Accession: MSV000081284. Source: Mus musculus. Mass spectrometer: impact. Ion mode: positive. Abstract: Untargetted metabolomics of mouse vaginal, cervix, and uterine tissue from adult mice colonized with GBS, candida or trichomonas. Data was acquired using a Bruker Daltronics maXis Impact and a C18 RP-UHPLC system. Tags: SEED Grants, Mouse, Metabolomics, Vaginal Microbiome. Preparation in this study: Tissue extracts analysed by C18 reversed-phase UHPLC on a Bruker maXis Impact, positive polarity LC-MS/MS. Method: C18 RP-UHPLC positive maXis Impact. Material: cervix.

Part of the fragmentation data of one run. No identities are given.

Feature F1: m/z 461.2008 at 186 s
Top [over 60%]:
461.200
High [25 to 60%]:
459.185
Low [up to 5%]:
428.849

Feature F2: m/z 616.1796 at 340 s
Top [over 60%]:
616.177
High [25 to 60%]:
557.165
Mid [5 to 25%]:
558.168, 614.180
Low [up to 5%]:
477.980, 498.159, 540.009, 543.149, 555.171, 556.174, 557.070, 559.167, 560.175, 601.152

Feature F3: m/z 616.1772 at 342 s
Top [over 60%]:
616.178
High [25 to 60%]:
557.164
Mid [5 to 25%]:
558.167, 614.182
Low [up to 5%]:
498.154, 555.170, 556.167, 559.169

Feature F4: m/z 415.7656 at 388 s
Top [over 60%]:
184.074
High [25 to 60%]:
335.189
Mid [5 to 25%]:
104.107, 112.991, 125.000, 131.001, 158.040, 167.045, 180.960, 198.968, 216.978, 228.975, 240.098, 254.999, 265.274, 277.153, 296.057, 313.212, 314.065, 317.179, 331.214, 336.190, 353.202, 413.229

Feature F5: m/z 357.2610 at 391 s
Top [over 60%]:
357.262
High [25 to 60%]:
255.232
Mid [5 to 25%]:
104.107, 136.930, 172.949, 184.073
Low [up to 5%]:
262.918

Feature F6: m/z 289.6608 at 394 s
Top [over 60%]:
104.106, 184.074
High [25 to 60%]:
112.991, 125.001, 172.953, 198.968, 216.979
Mid [5 to 25%]:
86.095, 118.924, 131.002, 136.931, 139.030, 149.011, 154.942, 180.958, 185.079, 188.925, 190.964, 214.942, 228.983, 252.956, 254.993, 256.003, 269.306, 274.016

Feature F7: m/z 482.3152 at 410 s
Top [over 60%]:
283.264
Mid [5 to 25%]:
284.267, 341.306
Low [up to 5%]:
164.130, 244.084, 285.271, 310.313, 342.311, 402.360, 482.315

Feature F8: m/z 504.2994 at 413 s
Top [over 60%]:
283.264
Mid [5 to 25%]:
102.091, 284.267, 341.305, 473.197, 504.299
Low [up to 5%]:
81.070, 85.102, 104.108, 120.965, 164.009, 184.072, 195.001, 206.070, 222.041, 228.979, 283.153, 337.203, 380.314, 381.320, 451.216, 461.267, 473.147, 474.198, 475.207

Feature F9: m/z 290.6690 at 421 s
Top [over 60%]:
184.073
High [25 to 60%]:
104.107, 216.979
Mid [5 to 25%]:
86.095, 112.991, 118.921, 125.000, 131.002, 136.931, 139.032, 149.013, 154.941, 162.949, 163.015, 172.951, 180.956, 185.079, 190.960, 198.968, 210.970, 217.982, 228.978
Low [up to 5%]:
105.110, 167.023, 181.086, 188.925, 192.956, 244.032, 246.987, 255.001, 256.002, 258.017, 258.041, 280.083

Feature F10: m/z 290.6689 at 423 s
Top [over 60%]:
104.107, 184.074
High [25 to 60%]:
112.990, 131.002
Mid [5 to 25%]:
86.096, 105.106, 118.919, 125.000, 136.930, 139.031, 148.037, 149.012, 154.942, 162.947, 163.016, 167.043, 172.950, 174.984, 180.959, 190.962, 192.958, 198.970, 216.979, 217.983, 228.979, 244.027, 246.985, 255.002
Low [up to 5%]:
240.100, 258.043

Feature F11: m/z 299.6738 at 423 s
Top [over 60%]:
184.073
High [25 to 60%]:
104.107, 136.931, 154.942, 172.951, 190.964, 216.978, 228.979
Mid [5 to 25%]:
86.096, 112.991, 118.920, 125.000, 131.001, 139.032, 149.013, 162.947, 167.023, 180.957, 185.079, 192.960, 198.968, 210.968, 246.990
Low [up to 5%]:
163.018, 166.064, 181.028, 199.975, 208.975, 212.917, 226.015, 240.027, 244.029, 248.939, 254.997, 258.045, 296.055

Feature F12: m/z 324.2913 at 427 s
Top [over 60%]:
184.074
High [25 to 60%]:
104.106
Mid [5 to 25%]:
81.069, 86.097, 112.991, 125.001, 131.002, 136.932, 139.032, 149.013, 154.941, 158.039, 162.947, 167.024, 167.044, 169.048, 172.953, 180.959, 190.964, 198.970, 210.967, 216.979, 228.978, 240.096, 246.988, 258.039, 282.167, 299.675, 314.071
Low [up to 5%]:
163.016, 181.025, 192.958, 224.106, 236.991, 255.000, 273.005

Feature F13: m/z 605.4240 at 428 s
Top [over 60%]:
605.423
Mid [5 to 25%]:
104.106, 184.073
Low [up to 5%]:
86.097, 262.057, 341.312, 342.306, 447.220, 463.347, 465.220, 477.234, 487.279, 495.241, 503.242, 506.291, 507.294, 510.768, 524.306, 562.319

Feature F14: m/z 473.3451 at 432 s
Top [over 60%]:
473.346
Mid [5 to 25%]:
136.932, 154.940, 190.963, 210.967, 228.979, 449.200, 467.209
Low [up to 5%]:
172.951, 192.960, 232.989, 246.989, 256.975, 393.169, 405.232, 450.204

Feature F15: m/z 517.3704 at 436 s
Top [over 60%]:
517.371
Mid [5 to 25%]:
297.279, 449.197, 467.205
Low [up to 5%]:
154.942, 172.953, 184.075, 190.963, 192.956, 210.969, 218.994, 228.978, 246.992, 256.973, 257.011, 283.263, 298.283, 342.314, 393.165, 431.186, 450.199, 468.197, 475.270, 477.231

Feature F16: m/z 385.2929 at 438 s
Top [over 60%]:
385.293
High [25 to 60%]:
283.262
Mid [5 to 25%]:
284.271, 297.279
Low [up to 5%]:
332.891

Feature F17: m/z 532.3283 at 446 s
Top [over 60%]:
311.294
High [25 to 60%]:
312.298, 532.329
Mid [5 to 25%]:
102.091, 313.298, 461.261
Low [up to 5%]:
331.218, 408.346, 409.353, 449.190

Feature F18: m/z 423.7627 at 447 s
Top [over 60%]:
85.029
Mid [5 to 25%]:
144.102, 247.086, 264.271, 369.195, 369.301, 387.206
Low [up to 5%]:
81.071, 86.097, 95.085, 97.099, 109.100, 123.043, 125.001, 135.117, 136.075, 137.081, 155.010, 162.945, 163.015, 182.080, 184.072, 198.969, 216.980, 229.074, 240.920, 258.035, 267.267, 311.296, 313.210, 331.222, 339.220, 351.184, 370.199, 416.305, 416.813

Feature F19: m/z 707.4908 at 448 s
Top [over 60%]:
707.493
Mid [5 to 25%]:
184.073, 311.295
Low [up to 5%]:
475.221, 510.348, 522.276, 628.247, 646.265

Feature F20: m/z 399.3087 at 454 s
Top [over 60%]:
399.309
Low [up to 5%]:
102.970, 184.073, 217.106, 283.266, 292.898, 297.280, 298.282, 301.206, 311.187, 311.297, 317.182, 329.193, 335.189, 351.267

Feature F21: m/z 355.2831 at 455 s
Top [over 60%]:
355.282
Mid [5 to 25%]:
317.178, 335.190
Low [up to 5%]:
329.201, 336.192

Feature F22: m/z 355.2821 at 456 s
Top [over 60%]:
355.283
High [25 to 60%]:
303.184
Mid [5 to 25%]:
95.085, 146.995, 285.174, 297.281, 301.208, 304.186, 311.185, 317.180, 321.202, 329.201, 335.190
Low [up to 5%]:
283.197

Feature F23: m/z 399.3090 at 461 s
Top [over 60%]:
311.295, 399.308
Mid [5 to 25%]:
312.299
Low [up to 5%]:
131.083, 283.265, 297.278, 310.313, 313.305, 315.224, 317.180, 331.215

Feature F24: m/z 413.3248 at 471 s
Top [over 60%]:
311.295
Mid [5 to 25%]:
312.299, 367.194, 413.324
Low [up to 5%]:
311.223, 313.205, 313.302, 331.215, 368.198

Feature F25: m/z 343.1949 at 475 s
Top [over 60%]:
343.195
Low [up to 5%]:
93.071, 105.001, 105.070, 110.974, 111.983, 112.994, 115.978, 121.102, 123.014, 128.984, 129.993, 135.119, 141.020, 146.997, 148.005, 149.013, 151.047, 166.017, 171.035, 185.084, 189.043, 193.055, 201.043, 211.066, 211.100, 215.063, 223.067, 229.074, 237.118, 241.075, 250.084, 251.135, 263.095, 281.108, 281.144

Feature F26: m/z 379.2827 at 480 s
Top [over 60%]:
379.283
Mid [5 to 25%]:
98.986, 157.101, 183.117, 195.114, 209.131, 223.151, 337.207, 339.232, 340.224, 355.211, 363.300, 376.322

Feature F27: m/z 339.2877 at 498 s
Top [over 60%]:
331.217, 339.290
High [25 to 60%]:
313.204
Mid [5 to 25%]:
295.190, 314.210, 332.217, 337.106, 337.274

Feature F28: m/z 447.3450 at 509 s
Top [over 60%]:
447.345
Mid [5 to 25%]:
311.295, 444.404, 445.267
Low [up to 5%]:
377.243, 445.325

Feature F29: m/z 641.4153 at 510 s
Top [over 60%]:
641.421
Mid [5 to 25%]:
639.394
Low [up to 5%]:
117.090, 283.264, 339.224, 505.268, 505.346, 638.496, 639.499

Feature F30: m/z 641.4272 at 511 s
Top [over 60%]:
641.424
Mid [5 to 25%]:
283.262, 639.392
Low [up to 5%]:
312.294, 339.227, 357.230, 503.336, 505.271, 506.276, 507.277, 638.389, 638.484
